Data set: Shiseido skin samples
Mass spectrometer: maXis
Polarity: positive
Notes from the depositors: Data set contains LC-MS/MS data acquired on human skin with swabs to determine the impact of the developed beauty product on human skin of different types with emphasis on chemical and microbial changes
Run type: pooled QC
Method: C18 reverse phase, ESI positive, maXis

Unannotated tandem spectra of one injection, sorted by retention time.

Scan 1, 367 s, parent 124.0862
124.088  100
82.024  16
106.997  10
97.070  5

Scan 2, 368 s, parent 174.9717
174.971  100
125.967  23
148.055  17

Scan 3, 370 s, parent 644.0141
644.015  100
374.797  39
548.775  35
593.240  35
505.322  32
599.775  32
354.327  28
458.846  28
521.715  27
183.028  27
323.339  26
379.856  26
552.867  25
514.128  25

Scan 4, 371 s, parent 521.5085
507.496  100
498.494  56
439.324  20
494.309  20
508.001  20
508.502  18
272.061  18
275.928  16
301.899  16
425.378  16
498.992  15
454.928  14
489.482  13
486.804  13

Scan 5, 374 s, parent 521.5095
507.499  100
507.994  32
498.471  21
498.507  16
451.494  16
315.348  15
442.481  13
516.508  13
433.935  12
470.807  12
508.986  11
453.944  11
499.001  11
228.912  11

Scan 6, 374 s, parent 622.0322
622.037  100
354.902  12
413.801  11
472.287  11
275.927  9
358.910  9
311.948  9
374.833  9
529.041  8
582.286  8
436.825  8
330.944  8
437.841  8
579.143  8

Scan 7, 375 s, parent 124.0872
124.089  100
124.036  33
123.092  22
123.050  13
123.943  11

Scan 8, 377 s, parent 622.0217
622.026  100
540.002  33
461.850  17
450.334  16
567.940  15
559.028  15
410.865  14
428.846  14
413.850  13
477.298  13
497.827  12
249.985  12
331.955  11
399.358  11

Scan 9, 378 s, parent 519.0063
498.489  100
507.502  62
516.503  48
507.986  38
189.024  32
426.825  30
404.485  28
511.029  24
509.258  23
229.917  21
503.961  21
517.379  19
321.918  19
263.915  16

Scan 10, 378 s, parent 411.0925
411.096  100
361.813  28
227.942  27
390.023  26
101.058  24
318.838  24
246.878  21
383.842  19
341.896  19
355.232  19
409.279  18
338.860  17
320.856  16
340.869  16

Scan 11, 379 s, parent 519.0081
507.492  100
508.015  60
498.490  56
498.993  53
516.511  47
509.484  42
360.373  37
519.001  37
261.071  35
502.926  35
295.255  33
236.067  31
247.931  31
318.914  31

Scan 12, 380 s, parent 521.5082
498.490  100
507.500  63
507.993  32
168.975  26
362.901  24
510.016  24
248.935  22
436.346  21
511.014  20
519.496  20
454.791  19
489.493  19
426.842  19
342.895  18

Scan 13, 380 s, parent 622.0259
540.012  100
377.754  70
475.986  61
428.834  58
161.004  46
459.035  40
265.948  38
390.347  36
558.049  36
268.985  34
395.969  34
215.027  34
368.858  34
490.823  33

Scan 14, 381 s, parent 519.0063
507.496  100
498.504  74
516.500  35
498.986  26
481.797  23
451.522  19
510.021  18
480.473  17
412.685  17
245.933  16
301.093  14
453.957  13
404.988  12
337.101  12

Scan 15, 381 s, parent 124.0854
124.086  100
88.952  25

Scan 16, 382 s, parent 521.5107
507.490  100
498.507  30
499.007  23
438.820  21
509.994  20
305.845  18
382.914  18
319.924  16
330.980  16
486.721  14
484.300  13
344.977  12
342.918  11
431.911  11

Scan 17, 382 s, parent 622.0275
622.026  100
349.960  22
539.997  16
455.989  13
359.866  12
558.769  12
227.928  12
515.763  12
289.934  11
305.837  11
380.846  11
354.827  11
481.895  10
296.939  10

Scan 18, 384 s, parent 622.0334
622.029  100
544.160  21
524.299  20
431.862  20
270.963  18
476.023  17
484.819  16
299.829  16
243.941  15
540.007  15
232.924  15
439.364  14
524.848  14
317.006  14

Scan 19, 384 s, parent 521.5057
507.497  100
498.491  60
247.930  27
479.047  25
334.318  23
402.750  22
229.922  19
266.945  19
395.981  18
231.053  18
464.255  18
412.939  18
312.832  17
406.486  17

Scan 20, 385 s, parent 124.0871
124.090  100
91.026  23
106.005  19
88.012  16
89.961  13
106.998  13

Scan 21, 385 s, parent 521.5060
507.499  100
498.496  54
330.855  47
350.863  36
507.995  33
168.974  32
451.494  31
502.048  26
427.345  25
384.858  24
508.996  24
227.004  23
243.124  21
372.877  20

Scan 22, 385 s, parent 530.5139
507.498  100
436.326  25
519.509  22
223.935  22
402.024  20
510.002  19
501.019  18
271.876  18
508.008  17
391.082  17
498.496  16
435.832  16
519.008  16
416.773  15

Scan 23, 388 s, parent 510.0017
507.493  100
498.495  86
507.998  50
494.788  46
480.487  37
326.869  35
360.838  35
390.847  34
395.479  31
348.979  31
299.896  30
499.530  29
498.445  27
485.788  26

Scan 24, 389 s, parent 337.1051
337.105  100
248.939  21
335.168  20
299.904  19
316.390  19
254.283  17
335.129  15
290.874  13
301.850  11
179.063  4

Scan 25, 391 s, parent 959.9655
959.966  100
883.592  16
916.633  15
657.952  13
375.924  13
472.841  12
848.630  12
956.849  12
867.920  11
894.608  11
818.645  10
466.809  9
957.127  9
957.963  8

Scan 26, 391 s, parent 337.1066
337.102  100
308.919  19
179.010  17
194.912  14
327.917  10
335.237  10
251.177  8

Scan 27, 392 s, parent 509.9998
507.503  100
508.011  71
300.823  39
400.278  39
467.859  38
258.959  33
485.681  32
454.809  31
480.462  30
481.000  30
450.830  28
433.025  24
310.283  23
319.221  22

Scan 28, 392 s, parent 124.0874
124.086  100
100.029  27

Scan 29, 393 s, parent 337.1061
337.105  100
231.912  15
269.140  12
335.210  3
318.869  3

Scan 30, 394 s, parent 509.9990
507.495  100
498.496  64
508.010  32
442.991  30
418.327  28
379.381  27
293.208  26
500.482  25
489.487  25
498.972  25
430.340  23
228.918  22
312.970  22
390.876  21

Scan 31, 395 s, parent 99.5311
88.023  100
97.029  67
79.017  59

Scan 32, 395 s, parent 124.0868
124.086  100
106.004  23

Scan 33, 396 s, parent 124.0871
124.088  100
81.068  16

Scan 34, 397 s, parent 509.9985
507.488  100
498.505  48
381.967  27
489.478  25
506.828  20
475.956  19
299.913  16
419.116  16
395.477  15
498.976  15
499.012  14
490.839  14
492.812  12
212.917  11

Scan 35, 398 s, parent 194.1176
175.968  100
174.974  78
176.979  67
174.950  31

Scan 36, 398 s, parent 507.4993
498.489  100
507.503  89
276.870  60
263.874  55
503.232  51
256.958  49
376.871  47
291.894  44
414.834  43
488.818  43
427.454  42
343.827  41
299.843  39
500.922  39

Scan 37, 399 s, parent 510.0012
507.498  100
498.988  47
498.487  39
291.856  27
212.060  26
360.935  26
362.898  24
451.455  24
498.560  23
461.255  23
458.001  21
436.810  19
443.818  17
458.952  17

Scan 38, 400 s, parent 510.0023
507.502  100
498.487  97
499.497  50
420.325  38
458.820  33
245.938  32
490.940  32
507.992  32
499.001  31
244.983  29
172.953  28
453.938  26
500.654  26
253.143  26

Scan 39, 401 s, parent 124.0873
124.087  100

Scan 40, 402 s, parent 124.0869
124.090  100
100.036  41
107.951  38
87.959  17
88.954  13

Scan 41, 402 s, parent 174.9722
174.973  100
135.068  27

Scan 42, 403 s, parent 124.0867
124.088  100
88.953  51

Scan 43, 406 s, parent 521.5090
507.491  100
516.509  48
495.739  47
246.889  40
507.993  40
441.903  37
506.805  34
498.495  33
497.839  32
428.835  31
503.907  31
422.476  30
442.985  29
502.966  29

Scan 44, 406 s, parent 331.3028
331.301  100
285.868  28
320.957  13
221.194  5

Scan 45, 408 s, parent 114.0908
114.091  100
102.008  18

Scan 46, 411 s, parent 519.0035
507.500  100
498.498  25
498.985  23
407.875  18
321.925  17
507.998  16
516.489  15
326.846  13
504.896  13
442.492  12
444.846  11
455.930  11
518.998  11
409.774  11

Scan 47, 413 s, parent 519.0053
507.503  100
498.493  24
267.191  19
452.007  19
460.323  14
350.434  14
320.871  14
426.986  14
511.019  14
370.845  12
507.997  12
353.354  11
446.839  11
209.118  11

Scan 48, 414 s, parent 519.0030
507.492  100
498.498  62
395.487  36
508.016  29
455.961  28
256.956  23
328.873  23
339.888  22
363.334  22
498.981  21
95.012  20
394.766  19
224.942  18
375.889  18

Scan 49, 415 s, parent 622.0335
622.028  100
389.380  22
246.920  18
274.926  14
399.361  14
375.859  13
393.968  13
497.847  13
559.179  13
177.113  12
232.985  12
396.324  12
558.014  11
345.244  11

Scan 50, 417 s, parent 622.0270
622.028  100
603.850  15
323.843  11
485.788  10
288.011  8
292.923  8
371.386  8
506.849  8
460.776  8
411.976  7
455.999  7
494.018  7
546.780  6
489.791  6

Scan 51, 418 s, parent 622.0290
622.031  100
472.301  20
520.100  19
374.799  18
413.821  16
578.995  14
289.935  14
499.327  14
233.047  13
228.937  12
544.812  11
410.883  10
545.749  10
511.978  10

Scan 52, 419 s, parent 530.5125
507.501  100
454.759  36
381.885  31
527.991  29
520.024  28
498.491  26
168.984  25
463.814  25
186.992  24
486.868  19
484.790  18
482.887  17
421.281  17
513.385  16

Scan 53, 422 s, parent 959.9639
959.967  100
910.632  14
956.941  8
659.349  6
730.669  6
957.979  5
946.652  5
834.615  5
705.036  5
781.852  4

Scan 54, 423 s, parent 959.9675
197.114  100
842.095  82
651.646  77
711.696  68
827.656  65
957.981  57
395.001  47
662.785  35
793.600  32
899.187  18

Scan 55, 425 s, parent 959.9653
959.967  100
774.727  12
932.451  11
571.708  10
943.971  9
646.722  7
949.366  4

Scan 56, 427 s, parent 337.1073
337.104  100
325.897  16

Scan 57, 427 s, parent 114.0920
114.089  100
97.065  16
90.018  7

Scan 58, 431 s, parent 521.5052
507.502  100
498.485  59
516.491  52
473.384  40
500.544  32
247.930  31
510.522  28
296.850  27
480.502  25
451.494  25
519.487  25
433.921  23
472.028  21
270.918  20

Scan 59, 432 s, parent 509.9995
507.500  100
498.487  39
404.488  36
455.010  36
453.798  27
353.772  25
446.859  23
452.778  20
453.941  18
325.276  18
490.794  17
507.998  16
183.139  15
230.962  15

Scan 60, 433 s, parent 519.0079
507.502  100
498.488  43
508.049  33
250.920  32
501.028  28
370.940  27
509.331  25
496.999  24
369.064  21
286.841  19
495.912  18
368.781  18
370.977  17
454.779  17

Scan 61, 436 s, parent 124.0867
124.087  100
83.065  7

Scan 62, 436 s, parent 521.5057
507.494  100
318.956  61
197.956  60
502.484  48
472.980  47
499.002  36
507.606  34
499.128  33
253.903  32
449.849  30
396.717  29
473.997  26
250.909  24
387.844  24

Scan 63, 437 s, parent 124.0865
124.086  100
123.053  11
123.089  8
123.827  7
124.344  5
124.315  4

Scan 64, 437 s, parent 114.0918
114.091  100
113.070  22

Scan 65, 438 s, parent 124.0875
124.085  100
84.047  8

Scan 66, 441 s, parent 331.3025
331.305  100
329.241  23
131.091  20
257.880  19
195.031  19
270.173  17
85.100  15
117.071  15
289.933  15
95.015  14
312.881  13
329.194  13
178.992  11
313.868  10

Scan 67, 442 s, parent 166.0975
102.972  100
126.074  77
124.158  12

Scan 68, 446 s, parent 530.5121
507.507  100
368.968  57
368.413  47
507.980  36
453.950  31
329.233  29
528.492  25
455.394  23
463.811  21
512.710  16
514.388  10

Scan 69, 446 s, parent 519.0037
507.500  100
507.981  46
508.016  41
350.827  40
168.980  35
510.013  33
231.880  32
496.036  31
258.944  30
293.872  29
462.984  29
517.392  28
455.426  28
489.225  28

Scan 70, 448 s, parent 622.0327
622.029  100
367.405  19
161.059  15
410.848  15
158.994  14
306.936  13
420.148  12
329.951  11
291.219  11
286.957  11
269.939  11
539.984  11
354.831  10
413.974  10

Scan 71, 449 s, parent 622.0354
622.026  100
398.872  23
190.947  18
406.338  17
421.346  16
414.739  15
572.073  13
413.980  13
540.731  12
494.003  11
510.781  11
550.762  11
491.749  10
558.027  10

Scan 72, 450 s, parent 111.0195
100.012  100
88.019  93
99.008  71
100.996  63

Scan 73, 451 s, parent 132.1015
132.105  100
121.022  38
121.113  24
124.966  23
109.015  13
101.928  10

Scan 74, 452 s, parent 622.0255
622.022  100
393.968  15
338.110  14
227.924  13
477.976  12
387.130  11
540.994  10
422.847  10
292.924  9
329.960  9
558.003  9
269.941  9
455.974  7
503.811  5

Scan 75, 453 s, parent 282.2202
282.224  100
211.133  23
225.026  20
264.128  18
241.884  13
263.096  6

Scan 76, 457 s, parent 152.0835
133.974  100
115.959  40
117.094  40
91.963  23
90.978  16
118.977  16

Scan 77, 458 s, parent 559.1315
559.130  100
521.763  11
301.216  10
329.962  9
494.816  8
543.953  8
536.762  7
483.762  7
294.950  7
434.945  5
552.026  4

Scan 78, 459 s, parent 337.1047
337.103  100
184.893  24
200.856  21
193.117  19
209.935  18
300.824  18
319.302  18
256.999  16
295.167  10
262.869  4

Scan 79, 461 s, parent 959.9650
959.977  100
622.385  14
838.625  12
918.575  12
864.461  11
650.654  11
844.706  10
668.590  10
338.110  10
545.952  10
651.886  9
958.106  9
907.507  9
952.579  4

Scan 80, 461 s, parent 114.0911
114.091  100

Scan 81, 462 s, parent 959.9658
959.956  100
342.694  28
249.973  25
572.768  24
838.740  16
944.957  16
663.716  15
957.968  15
608.782  14
877.627  14
772.497  13
927.625  13
614.759  12
752.581  12

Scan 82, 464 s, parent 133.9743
115.965  100
133.977  48
116.977  38
130.955  22

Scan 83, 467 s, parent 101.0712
101.072  100
90.526  26

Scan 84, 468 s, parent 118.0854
118.087  100
118.198  10

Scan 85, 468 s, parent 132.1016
132.100  100
86.096  79
100.013  73
115.966  68

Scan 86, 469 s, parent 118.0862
118.086  100
114.957  15

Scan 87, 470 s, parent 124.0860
124.088  100
123.090  25
124.036  5
124.275  1

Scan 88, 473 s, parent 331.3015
313.301  100
237.882  95
149.053  82
147.079  75
329.233  74
95.015  62
132.101  61
117.077  54
313.195  46
207.100  45
289.249  45
329.158  37

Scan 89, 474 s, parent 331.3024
331.302  100
313.291  25
169.200  17
259.072  15
162.910  12
243.212  8
286.131  8
314.280  3

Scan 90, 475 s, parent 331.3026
331.301  100
95.018  20
150.061  18
117.070  16
313.287  15
248.157  14
203.016  12
218.868  12
288.164  11
329.135  11
293.883  10
176.894  7
329.393  7
320.863  4

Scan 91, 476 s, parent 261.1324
259.425  100
220.165  99
